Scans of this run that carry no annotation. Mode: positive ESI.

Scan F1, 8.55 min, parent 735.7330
88.1134=0.32
262.2522=0.07
264.2683=0.01
278.2827=0.07
280.2683=0.01
282.2803=0.01
296.2980=0.01
339.2902=0.01
600.6060=0.03
612.6071=0.03
618.6172=0.36
630.6177=0.38
636.6288=0.12
648.6279=0.15
718.5309=0.01
735.7310=1.00

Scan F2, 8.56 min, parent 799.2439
59.0644=0.19
59.0714=0.04
149.0215=0.06
167.0318=0.05
184.0752=0.28
337.2779=0.15
391.2784=0.21
392.2898=0.20
392.3129=0.06
670.6388=0.02
737.4374=0.08
799.2360=1.00

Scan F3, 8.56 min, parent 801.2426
59.0650=0.10
184.0712=1.00
203.1427=0.04
219.1744=0.27
545.3649=0.14
660.6370=0.12
670.6114=0.08
741.4461=0.16
784.5289=0.33
801.2316=0.37
801.2448=0.29

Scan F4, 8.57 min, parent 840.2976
100.1125=0.13
184.0705=0.19
655.5580=0.07
670.6096=0.04
678.6625=0.23
763.5083=0.34
775.5532=0.08
780.5457=0.39
782.5544=0.51
840.2880=1.00

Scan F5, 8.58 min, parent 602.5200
88.0757=0.08
88.1137=0.43
179.1072=0.04
212.1411=0.04
212.1709=0.10
331.2412=0.02
417.2602=0.06
519.2548=0.09
584.5306=0.02
602.5178=1.00

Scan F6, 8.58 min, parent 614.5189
100.1142=0.26
252.9794=0.02
267.0014=0.02
281.0077=0.02
281.2534=0.03
295.0277=0.02
313.2679=0.02
341.2997=0.04
415.2566=0.02
429.2355=0.05
549.3179=0.04
563.3448=0.03
579.3672=0.04
579.5339=0.10
597.3813=0.06
597.4313=0.02
597.4611=0.05
614.5165=1.00

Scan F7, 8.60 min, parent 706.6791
59.0631=0.08
243.2145=0.01
280.2710=0.01
333.2778=0.06
339.2842=0.05
385.3441=0.10
407.3151=0.03
409.3333=0.03
411.3574=0.01
489.3925=0.01
519.4425=0.01
601.5253=0.01
607.6169=0.05
629.5292=0.03
630.6159=0.02
671.5546=0.07
689.5803=0.09
706.6786=1.00

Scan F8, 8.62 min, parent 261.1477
54.9892=0.05
88.1091=0.05
98.9759=1.00
99.9799=0.43
101.0103=0.07
140.0011=0.40
141.0072=0.17
141.0362=0.35
158.9944=0.30
159.0323=0.24
159.9987=0.15
160.0385=0.36
201.0259=0.05
201.0632=0.28
202.1100=0.18
203.0602=0.10
220.0912=0.03
242.9635=0.06

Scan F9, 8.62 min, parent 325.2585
84.0435=0.07
84.0853=0.08
88.1139=1.00
180.1758=0.10
196.1429=0.06
208.1691=0.16
223.1026=0.16
224.1407=0.06
226.1883=0.04
238.1558=0.21
239.1451=0.04
241.1694=0.13
242.1446=0.10
242.1848=0.18
283.1758=0.06
308.2544=0.05
308.2702=0.05
325.2557=0.76

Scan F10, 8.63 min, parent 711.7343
74.0972=0.05
88.1133=0.19
100.1146=0.02
264.2645=0.04
274.2727=0.03
606.6182=0.08
613.5505=0.03
619.6229=0.06
620.6111=0.05
620.6451=0.06
624.4731=0.04
624.6317=0.23
638.6037=0.04
648.6046=0.03
648.6324=0.19
651.5803=0.02
666.6424=0.10
711.7329=1.00

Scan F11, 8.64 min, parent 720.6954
59.0627=0.06
88.1131=0.01
100.1140=0.01
184.0700=0.02
264.2671=0.01
579.5377=0.17
601.6036=0.01
601.6216=0.01
605.5517=0.02
618.6133=0.02
619.6227=0.11
621.6278=0.02
633.6350=0.01
644.6198=0.01
644.6440=0.01
685.6751=0.01
702.6149=0.01
720.6965=1.00

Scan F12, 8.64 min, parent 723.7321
88.1137=0.39
264.2690=0.08
282.2798=0.02
588.6079=0.01
600.6055=0.04
606.6183=0.02
618.6171=0.46
624.6272=0.07
636.6281=0.20
723.7321=1.00

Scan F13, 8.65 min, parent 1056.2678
223.0676=0.02
266.9984=0.01
281.0523=0.04
341.0267=0.05
355.0700=0.08
371.1044=0.11
371.1323=0.02
429.0901=0.11
445.1169=0.08
445.1295=0.06
519.1252=0.01
519.1436=0.01
603.5493=0.01
856.7054=0.02
957.4889=0.02
971.5153=0.02
996.6255=0.02
1056.2787=1.00

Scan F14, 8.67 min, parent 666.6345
252.2692=0.06
264.2684=0.25
282.2789=0.03
339.2912=0.09
367.3181=0.05
369.3503=0.07
618.6221=0.09
630.6155=0.29
631.5609=0.19
648.6285=1.00
649.6749=0.02
666.6321=0.56

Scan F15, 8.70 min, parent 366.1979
88.1138=0.52
201.0480=0.11
223.1089=0.04
267.1759=0.02
279.0948=1.00
279.1804=0.02
282.1554=0.02
282.1836=0.02
283.1434=0.04
331.2519=0.02
349.2605=0.02
366.1997=0.34

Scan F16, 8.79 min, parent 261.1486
98.9759=1.00
99.9788=0.35
100.1207=0.05
101.9544=0.07
132.0641=0.14
139.9959=0.08
140.9972=0.06
141.0052=0.15
141.0383=0.21
158.9940=0.16
159.0322=0.33
160.0348=0.14
178.0466=0.07
200.9698=0.17
201.0612=0.84
220.0552=0.15
220.0938=0.27
242.9588=0.11

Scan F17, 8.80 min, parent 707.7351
88.1128=0.18
100.1128=0.02
268.2975=0.06
410.3664=0.04
590.6280=0.09
592.5776=0.03
608.6246=0.48
620.6305=0.17
630.5374=0.08
632.6362=0.03
644.6364=0.09
662.6464=0.05
672.5955=0.04
672.6163=0.07
672.6519=0.07
690.6053=0.06
690.7098=0.04
707.7336=1.00

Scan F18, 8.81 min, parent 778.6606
88.1134=0.04
193.0173=0.02
209.0112=0.02
221.0475=0.11
237.0434=0.02
461.2920=0.03
473.3281=0.16
489.3171=0.02
491.3313=0.02
627.5384=0.01
661.6574=0.01
713.5662=0.02
725.6150=0.07
731.5882=0.02
743.6173=0.65
760.6548=0.02
761.6274=0.07
778.6589=1.00

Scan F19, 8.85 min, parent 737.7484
88.1134=0.57
264.2689=0.16
282.2791=0.02
602.6224=0.02
614.6224=0.07
632.6331=0.80
638.6444=0.02
650.6445=0.30
737.7469=1.00

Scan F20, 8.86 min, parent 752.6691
102.1283=0.52
103.1322=0.08
264.2688=0.13
265.2704=0.14
266.2748=0.07
361.2751=0.02
615.6232=0.04
616.6316=0.04
617.6317=0.07
632.6329=0.13
633.6364=0.33
634.6396=0.47
635.6437=1.00
650.6440=0.04
651.6429=0.12
652.6523=0.16
653.6537=0.33
752.6693=0.06

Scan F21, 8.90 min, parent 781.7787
86.0966=0.04
132.1387=0.87
184.0756=0.05
475.3383=0.04
476.3282=0.03
576.5056=0.07
598.4794=0.11
682.6681=0.11
699.5923=0.04
699.6525=0.03
722.4752=0.20
722.5177=0.03
722.5533=0.03
722.5978=0.04
728.6065=0.04
746.6217=0.30
764.6254=0.05
781.7698=1.00

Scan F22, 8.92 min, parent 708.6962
59.0635=0.13
264.2693=0.01
407.3159=0.01
409.3308=0.03
411.3487=0.06
435.3471=0.05
521.4600=0.01
575.5033=0.04
603.5360=0.01
609.6376=0.03
632.6345=0.03
650.6475=0.01
673.5998=0.01
691.5891=0.01
708.6978=1.00

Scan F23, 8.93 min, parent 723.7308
59.0639=0.02
74.0981=0.05
88.1134=0.07
89.1159=0.01
264.2723=0.03
282.2812=0.02
606.6246=0.01
607.3873=0.03
608.5653=0.07
614.6263=0.03
618.6221=0.02
632.6313=0.23
636.6204=0.01
636.6574=0.03
650.6453=0.14
663.4578=0.06
706.4982=0.03
723.7314=1.00

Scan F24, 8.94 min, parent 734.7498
184.0737=0.15
435.3483=0.67
437.3627=1.00
439.3798=0.17
463.3788=0.11
489.3962=0.26
491.4093=0.10
517.4259=0.12
519.4417=0.07
545.4592=0.15
547.4722=0.17
573.4874=0.09
601.5176=0.60
617.6445=0.14
633.6444=0.07
634.6461=0.16
635.6542=0.99
717.6041=0.19

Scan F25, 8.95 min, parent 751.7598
88.1135=0.19
102.1284=0.05
264.2699=0.02
265.2716=0.01
278.2852=0.04
310.3129=0.03
311.3148=0.02
616.6364=0.01
628.6364=0.02
633.6417=0.03
634.6449=0.24
646.6479=0.21
652.6608=0.33
664.6581=0.08
710.3835=0.30
711.3854=0.03
716.5864=0.02
751.7639=1.00

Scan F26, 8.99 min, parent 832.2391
147.0658=0.01
184.0730=0.03
207.0318=0.01
221.0842=0.04
266.9978=0.01
281.0503=0.06
295.1027=0.01
341.0179=0.02
355.0691=0.22
400.9837=0.01
415.0371=0.02
429.0862=0.04
489.0509=0.01
503.1057=0.04
577.1247=0.02
772.6021=0.01
815.2141=0.01
832.2380=1.00

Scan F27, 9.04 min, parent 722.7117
59.0629=0.08
88.1135=0.01
369.3528=0.02
423.3483=0.01
425.3636=0.03
463.3802=0.01
477.3978=0.01
547.4693=0.01
561.4821=0.01
581.5406=0.01
607.5661=0.03
622.6453=0.01
623.6503=0.04
635.6544=0.01
646.6487=0.03
664.6592=0.01
704.6896=0.02
722.7120=1.00

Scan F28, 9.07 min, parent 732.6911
88.1136=0.14
184.0720=0.07
185.0793=0.01
369.3581=0.02
371.3510=0.01
371.3747=0.01
435.3679=0.02
547.3292=0.05
645.5863=0.02
646.6525=0.03
664.6418=0.02
672.6225=0.01
672.6591=0.01
697.5704=0.01
697.6060=0.02
697.6767=0.02
730.3994=0.01
732.7000=1.00

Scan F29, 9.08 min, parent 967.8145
184.0723=0.11
685.5449=0.01
685.5809=0.01
711.5912=0.01
880.7128=0.01
893.7164=0.01
907.6107=0.01
907.7340=0.01
907.8520=0.01
967.8151=1.00

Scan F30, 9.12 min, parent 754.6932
88.0768=0.02
88.1134=0.21
102.1284=0.02
481.3722=0.01
551.5094=0.02
613.5494=0.02
639.5660=0.02
649.6566=0.02
653.6561=0.03
655.6698=0.02
666.6806=0.02
667.6807=0.07
672.6265=0.04
696.6442=0.02
719.5895=0.01
737.5099=0.01
737.5539=0.01
754.6865=1.00

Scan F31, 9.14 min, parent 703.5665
184.0720=0.06
247.1303=0.02
317.2058=0.01
319.2331=0.01
335.2195=0.02
551.4406=0.01
563.4414=0.01
574.4859=0.01
585.4516=0.01
587.4951=0.01
614.4650=0.02
615.4706=0.12
632.4806=0.02
685.5471=0.09
686.5688=0.01
703.5597=1.00

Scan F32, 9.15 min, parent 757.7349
83.0869=0.01
100.1131=0.26
184.0745=0.01
337.2388=0.01
338.2442=0.01
697.5853=0.02
757.7408=1.00

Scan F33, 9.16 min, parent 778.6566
88.1129=0.02
193.0151=0.02
221.0464=0.13
237.0417=0.02
461.2886=0.04
473.3284=0.20
489.3260=0.02
491.3380=0.02
661.6644=0.08
679.6757=0.03
696.5867=0.03
713.5745=0.02
725.6094=0.08
743.6176=0.71
760.6474=0.03
761.6253=0.10
778.6569=1.00

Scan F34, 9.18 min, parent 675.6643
281.2843=0.03
360.3512=0.37
638.5862=0.03
640.6262=1.00
641.6865=0.03
642.0876=0.04
642.2835=0.07
642.6650=0.16
642.8815=0.04
658.6381=0.07
675.6638=0.09

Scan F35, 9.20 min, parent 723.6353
59.0640=0.11
88.1134=0.03
522.5312=0.02
523.5299=0.03
607.3946=0.03
608.5681=0.03
636.6692=0.03
640.6265=0.05
660.6664=0.09
663.4561=0.11
663.6401=0.05
664.4572=0.02
664.6489=0.04
665.6413=0.08
681.6359=0.03
688.6173=0.04
705.6718=0.03
723.6404=1.00

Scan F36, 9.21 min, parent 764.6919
83.0862=0.01
88.1148=0.01
100.1133=0.13
102.1291=0.01
343.2562=0.02
369.3529=0.03
422.3235=0.01
466.3959=0.01
579.5370=0.06
679.6155=0.02
680.6104=0.01
681.6300=0.02
682.6277=0.23
702.6029=0.07
704.6025=0.01
746.6766=0.01
762.2590=0.01
764.6886=1.00

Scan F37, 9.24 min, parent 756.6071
100.1124=0.07
184.0730=0.01
337.2401=0.16
397.2893=0.02
416.3075=0.01
636.5311=0.01
696.5827=0.30
756.6036=1.00

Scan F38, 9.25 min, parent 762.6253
184.0720=0.05
343.2581=0.02
463.3770=0.26
465.3914=0.42
491.4076=0.13
517.4241=0.03
519.4398=0.07
545.4551=0.07
547.4695=0.04
573.4848=0.12
575.4942=0.02
601.5174=0.31
680.6187=1.00
702.5988=0.06
745.6279=0.08

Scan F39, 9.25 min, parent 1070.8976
413.2648=0.91
663.4517=0.02
679.6149=0.03
680.6170=1.00
969.8531=0.02

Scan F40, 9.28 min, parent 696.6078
339.2900=0.40
397.3679=0.49
579.5325=0.03
581.5409=0.24
661.6132=1.00
679.6226=0.07

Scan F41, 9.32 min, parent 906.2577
147.0656=0.01
207.0310=0.01
221.0842=0.03
266.9989=0.01
281.0509=0.04
295.1040=0.01
341.0177=0.04
355.0698=0.12
369.1228=0.01
400.9893=0.01
415.0368=0.01
429.0889=0.17
489.0546=0.01
503.1091=0.02
651.1455=0.01
889.2344=0.01
906.2581=1.00

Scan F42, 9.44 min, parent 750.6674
88.1132=1.00
151.0781=0.06
339.2921=0.06
390.2732=0.06
451.3841=0.20
453.3965=0.09
477.3958=0.16
479.4074=0.11
491.4169=0.12
493.4252=0.14
549.4861=0.51
561.4887=0.08
563.5059=0.22
609.5177=0.07
715.5850=0.12
715.6915=0.07
732.7273=0.07
733.6274=0.06

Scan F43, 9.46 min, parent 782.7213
88.0761=0.02
88.1136=0.17
184.0731=0.52
551.5038=0.04
599.4990=0.09
723.4856=0.12
747.6248=0.08
765.6189=0.03
782.7100=1.00

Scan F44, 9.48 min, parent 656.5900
259.2432=0.02
271.2261=0.05
281.0135=0.05
309.0457=0.14
337.0682=0.02
369.3516=1.00
383.3156=0.04
411.3530=0.04
439.3825=0.16
467.4069=0.03
495.4351=0.02
579.3294=0.04
591.3764=0.17
621.4214=0.10
639.4328=0.05
639.5738=0.12
656.5918=0.61

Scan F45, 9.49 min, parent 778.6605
193.0167=0.03
221.0474=0.16
237.0415=0.03
461.2942=0.06
473.3296=0.31
489.3238=0.03
491.3403=0.02
713.5820=0.05
725.6100=0.11
731.5838=0.03
743.6202=0.98
760.6451=0.03
761.6321=0.11
778.6578=1.00

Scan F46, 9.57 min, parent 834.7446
88.0770=0.11
88.1130=0.33
100.1112=0.05
184.0730=0.12
521.4557=0.11
523.4711=1.00
535.4495=0.04
547.4736=0.14
549.4846=0.20
561.4497=0.06
575.5012=0.34
577.5178=0.35
603.5351=0.25
774.4910=0.06
775.5283=0.06
799.6620=0.07
799.7933=0.04
817.6884=0.17

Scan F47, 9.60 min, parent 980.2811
147.0653=0.01
207.0306=0.01
221.0834=0.03
281.0507=0.07
291.2316=0.01
295.1028=0.01
341.0167=0.04
355.0693=0.08
369.1227=0.01
415.0371=0.02
429.0874=0.12
503.1050=0.10
655.4852=0.01
963.2538=0.02
963.7241=0.10
980.2738=1.00

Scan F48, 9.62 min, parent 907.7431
59.0630=0.03
184.0746=0.01
623.4966=0.01
822.6614=0.19
825.6508=0.01
847.5767=0.01
866.6769=0.01
890.6892=0.01
890.7716=0.01
907.7440=1.00

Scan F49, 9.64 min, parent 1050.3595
88.0766=0.02
88.1128=0.16
125.0003=0.02
184.0731=0.46
185.0774=0.02
770.6262=0.02
793.6551=0.11
794.6702=0.07
795.6420=0.02
822.6837=0.11
937.5453=0.06
985.4776=0.03
990.4018=0.05
997.8378=0.03
1015.8388=0.02
1032.4174=0.01
1032.8663=0.03
1050.3556=1.00

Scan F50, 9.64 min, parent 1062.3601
100.1139=0.05
184.0726=0.02
821.6804=0.04
822.6666=0.01
898.7054=0.03
963.7247=0.03
1062.3511=1.00

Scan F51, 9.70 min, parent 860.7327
88.0769=0.01
88.1134=0.03
100.1126=0.01
313.2806=0.01
547.4699=0.01
549.4868=0.12
551.5008=0.14
573.4955=0.01
575.5099=0.01
577.5145=0.03
587.4633=0.01
589.4854=0.01
601.5211=0.01
759.5718=0.01
800.4185=0.01
843.7017=0.05
860.7277=1.00

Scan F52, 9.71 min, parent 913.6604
88.0768=0.03
88.1135=0.10
599.5012=0.08
600.5067=0.17
601.5197=0.50
602.5217=1.00
613.4781=0.02
614.4909=0.04
616.4990=0.04
896.7404=0.31

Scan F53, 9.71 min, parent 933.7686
59.0627=0.03
587.4641=0.01
602.5238=0.01
847.6745=0.01
848.6773=0.19
873.6485=0.01
933.7595=1.00

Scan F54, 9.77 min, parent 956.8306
88.1126=0.11
871.6824=0.06
871.8781=0.02
873.6839=0.06
874.6954=1.00
898.6772=0.02
898.7205=0.03

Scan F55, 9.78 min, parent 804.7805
505.4261=0.15
507.4409=0.17
509.4567=0.07
522.5232=0.37
531.4407=0.06
533.4589=0.05
540.5349=0.16
545.4551=0.11
547.4713=0.22
559.4705=0.08
561.4855=0.16
563.5034=0.07
575.4998=0.10
589.5162=0.06
603.5345=0.13
786.7698=0.18
787.6764=0.05
804.7710=1.00

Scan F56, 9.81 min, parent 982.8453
88.1128=0.05
897.6932=0.06
899.6981=0.03
900.7072=0.75
924.6993=0.05
965.7340=0.11
982.8328=1.00

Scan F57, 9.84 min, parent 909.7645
59.0627=0.05
619.4691=0.01
823.6836=0.01
824.6817=0.15
865.6595=0.01
892.7139=0.01
899.7097=0.04
909.7668=1.00

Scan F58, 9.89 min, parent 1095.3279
59.0644=0.04
849.6559=0.02
849.7019=0.03
900.7168=0.01
925.7023=0.04
949.7028=0.03
999.8230=0.04
1095.3220=1.00

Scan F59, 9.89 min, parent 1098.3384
59.0654=1.00
271.9736=0.48
278.9022=0.48
823.6992=0.41
1038.8104=0.23

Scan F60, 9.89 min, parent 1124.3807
88.1136=0.19
184.0694=0.01
849.6550=0.03
850.7209=0.03
873.6798=0.06
899.7216=0.13
900.6935=0.11
950.7448=0.02
1064.6160=0.05
1106.5924=0.05
1124.3647=1.00

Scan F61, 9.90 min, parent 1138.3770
100.1151=0.10
102.1243=0.03
1078.5874=0.03
1078.6500=0.05
1138.3885=1.00

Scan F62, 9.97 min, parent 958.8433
88.1115=0.03
875.7112=0.04
876.7128=1.00

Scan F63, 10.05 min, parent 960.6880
88.1126=0.02
369.3601=0.01
599.5173=0.02
601.5114=0.01
649.4995=0.01
651.5350=0.02
661.5824=0.01
799.6753=0.02
825.6948=0.01
875.7109=0.40
878.7062=0.01
878.7311=0.02
902.7275=0.42
916.6935=0.01
925.7838=0.06
942.8308=0.02
943.8070=0.05
960.6877=1.00

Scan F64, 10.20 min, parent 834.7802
263.2379=0.03
535.4717=0.65
537.4872=0.89
547.4722=0.11
549.4875=0.29
561.4875=0.93
563.5042=0.42
575.5031=1.00
577.5158=0.08
589.5200=0.23
591.5374=0.03
603.5323=0.07
817.7254=0.05

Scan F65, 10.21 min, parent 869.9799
113.0924=0.25
212.2047=0.04
264.2625=0.22
572.5685=0.44
588.6047=0.19
598.5767=0.45
782.5588=1.00
782.6068=0.22
851.8542=0.70
855.7328=0.08

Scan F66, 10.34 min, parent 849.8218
239.2369=0.03
263.2369=0.04
313.2743=0.03
547.4710=0.02
548.4759=0.04
549.4866=0.46
550.4899=0.64
551.5016=0.49
552.5048=0.69
575.5014=0.71
576.5049=1.00
577.5175=0.24
578.5202=0.43
603.5341=0.12
604.5373=0.29
814.7341=0.02
832.7469=0.09
847.0545=0.03

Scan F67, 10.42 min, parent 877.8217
264.2403=0.03
575.5016=0.13
576.5066=0.47
577.5104=0.84
578.5176=1.00
579.5253=0.72
580.5281=0.61
581.5373=0.03
582.5439=0.03
601.5174=0.06
602.5230=0.38
603.5260=0.79
604.5301=0.80
605.5416=0.13
606.5464=0.12
842.7613=0.04
860.7679=0.28
875.0007=0.03

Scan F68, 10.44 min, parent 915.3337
609.8658=0.03
610.8735=0.33
611.8792=0.35
612.8860=0.21
613.8901=0.08
614.8937=0.01
896.8729=0.02
897.8791=0.01
915.3342=1.00

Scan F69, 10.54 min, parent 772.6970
55.0567=0.01
83.0868=0.01
100.1135=0.23
184.0736=0.01
343.1920=0.03
344.2008=0.02
370.3546=0.01
772.6935=1.00

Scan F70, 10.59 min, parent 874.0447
264.2725=0.21
265.2788=0.22
369.3521=0.60
573.4969=0.23
574.5238=0.12
574.5888=0.35
575.4941=0.46
576.4994=1.00
578.5184=0.42
599.4964=0.12
600.5032=0.72
601.5172=0.43
602.5034=0.35
615.6140=0.14
616.6217=0.12
628.5406=0.16
856.7423=0.56
856.8605=0.14

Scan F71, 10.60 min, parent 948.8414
88.0763=0.08
88.1137=1.00
89.1160=0.18
102.1292=0.19
611.8798=0.06
612.8814=0.25
613.8934=0.16
643.9344=0.17
644.9431=0.54
645.9478=0.21
907.7708=0.20
945.8517=0.07

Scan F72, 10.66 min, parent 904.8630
575.5002=0.20
577.5150=0.04
578.5181=0.03
579.5253=0.04
601.5176=0.12
602.5208=0.40
603.5274=0.67
604.5358=0.80
605.5405=1.00
606.5512=0.35
607.5573=0.53
630.5487=0.04
631.5611=0.19
633.5742=0.03
869.7840=0.03
886.8825=0.03
887.7939=0.18
901.9319=0.03

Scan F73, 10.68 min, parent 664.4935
102.1294=0.02
161.1319=0.06
165.1670=0.03
203.1770=0.03
215.1744=0.02
219.2096=0.02
233.2227=0.03
257.2220=0.05
367.3370=0.07
369.3507=1.00
552.3215=0.10
563.3994=0.07
563.4290=0.03
608.3876=0.09
608.4097=0.03
629.5414=0.22
646.6478=0.04
647.4180=0.07

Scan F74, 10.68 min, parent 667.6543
135.1169=0.03
147.1170=0.05
149.1324=0.02
161.1326=0.05
162.1357=0.02
175.1480=0.03
189.1636=0.02
203.1794=0.02
215.1793=0.02
233.2266=0.02
243.2106=0.04
244.2144=0.03
257.2262=0.02
259.2416=0.03
287.2733=0.02
288.2769=0.02
369.3502=0.85
370.3538=1.00

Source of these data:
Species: Homo sapiens
Sample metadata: treatment: peak exercise; method: reversed-phase LC-MS, positive mode, QTOF; clinical group: scleroderma, low risk of PAH; material: plasma
Data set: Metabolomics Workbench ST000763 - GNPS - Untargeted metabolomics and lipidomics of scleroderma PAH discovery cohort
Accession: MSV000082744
